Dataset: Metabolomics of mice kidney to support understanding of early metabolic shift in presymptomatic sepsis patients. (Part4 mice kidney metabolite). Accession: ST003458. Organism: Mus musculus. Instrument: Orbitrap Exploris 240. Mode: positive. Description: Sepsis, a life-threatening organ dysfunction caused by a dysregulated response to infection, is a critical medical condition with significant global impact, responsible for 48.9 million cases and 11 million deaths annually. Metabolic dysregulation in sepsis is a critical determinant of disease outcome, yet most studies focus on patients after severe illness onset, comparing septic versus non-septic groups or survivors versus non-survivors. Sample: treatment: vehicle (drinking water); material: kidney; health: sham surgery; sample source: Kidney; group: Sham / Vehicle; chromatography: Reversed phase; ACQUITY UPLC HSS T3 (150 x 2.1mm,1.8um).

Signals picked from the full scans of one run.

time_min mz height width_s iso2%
6.87 667.862 2.4e6 3 -
6.87 812.082 1.9e6 3 -
6.87 683.379 1.5e6 3 -
6.87 874.475 1.4e6 3 -
6.87 656.690 1.2e6 4 -
6.87 342.239 1.1e6 3 -
6.87 874.225 9.7e5 3 -
6.87 871.204 9.5e5 3 -
6.87 155.107 9.0e5 5 -
6.87 226.141 8.9e5 4 -
6.87 559.316 8.5e5 4 -
6.87 795.192 7.3e5 3 -
6.87 874.976 5.6e5 10 -
6.87 417.271 5.3e5 5 -
6.87 433.225 4.6e5 3 -
6.87 794.940 4.3e5 3 -
6.87 743.608 2.7e5 3 -
6.88 807.178 2.6e6 5 -
6.88 472.313 2.3e6 3 -
6.88 585.385 1.7e6 3 -
6.88 350.208 1.6e6 3 -
6.88 806.678 1.6e6 5 -
6.88 132.102 1.6e6 3 -
6.88 645.744 1.6e6 5 -
6.88 172.133 1.6e6 5 -
6.88 645.944 1.4e6 4 -
6.88 86.096 1.4e6 4 -
6.88 699.582 1.2e6 3 -
6.88 479.774 1.2e6 3 -
6.88 642.851 1.1e6 3 -
6.88 624.841 1.1e6 3 -
6.88 699.782 1.1e6 3 -
6.88 643.102 1.1e6 3 -
6.88 625.092 9.1e5 3 -
6.88 645.544 7.7e5 5 -
6.88 523.350 7.6e5 4 -
6.88 857.133 7.3e5 3 -
6.88 768.702 7.3e5 3 -
6.88 594.309 6.1e5 5 -
6.88 856.465 5.9e5 3 -
6.88 646.346 5.1e5 4 -
6.88 782.662 4.9e5 3 -
6.88 183.102 3.3e5 12 -
6.89 761.089 2.1e6 3 -
6.89 571.319 1.9e6 3 -
6.89 571.068 1.6e6 3 -
6.89 721.058 1.3e6 3 -
6.89 646.145 1.1e6 5 -
6.89 847.945 1.1e6 4 -
6.89 809.084 1.0e6 3 -
6.89 838.211 1.0e6 3 -
6.89 716.874 1.0e6 3 -
6.89 387.297 9.1e5 4 -
6.89 773.407 9.0e5 3 -
6.89 838.465 8.9e5 3 -
6.89 763.840 8.8e5 3 -
6.89 768.951 8.5e5 3 -
6.89 863.474 8.4e5 3 -
6.89 678.557 7.9e5 4 -
6.89 738.384 7.7e5 3 -
6.89 788.591 7.6e5 4 -
6.89 763.639 7.5e5 3 -
6.89 782.422 6.4e5 6 -
6.89 822.456 6.2e5 3 -
6.89 703.191 6.1e5 3 -
6.89 878.984 6.0e5 5 -
6.89 878.736 5.7e5 7 -
6.89 788.161 5.6e5 3 -
6.89 781.546 5.4e5 3 -
6.89 832.786 5.4e5 3 -
6.89 655.755 5.0e5 3 -
6.89 720.884 5.0e5 3 -
6.89 617.330 3.5e5 3 -
6.89 109.101 3.3e5 8 -
6.90 389.219 2.4e6 3 -
6.90 732.937 2.3e6 3 -
6.90 733.187 2.1e6 3 -
6.90 521.289 2.0e6 3 -
6.90 267.132 1.4e6 3 -
6.90 819.443 1.4e6 3 -
6.90 732.686 1.4e6 3 -
6.90 200.128 1.2e6 3 -
6.90 762.943 1.2e6 3 -
6.90 359.229 1.1e6 3 -
6.90 373.245 9.4e5 7 -
6.90 703.587 7.7e5 4 -
6.90 781.437 7.7e5 5 -
6.90 678.757 7.1e5 3 -
6.90 703.052 7.0e5 3 -
6.90 819.191 6.9e5 3 -
6.90 848.195 6.7e5 4 -
6.90 847.441 6.0e5 3 -
6.90 709.720 5.9e5 3 -
6.90 781.760 5.5e5 3 -
6.90 364.223 5.4e5 3 -
6.90 878.864 5.1e5 3 -
6.90 713.390 4.9e5 3 -
6.90 216.123 4.2e5 3 -
6.90 879.479 2.6e5 4 -
6.91 708.716 1.9e6 3 -
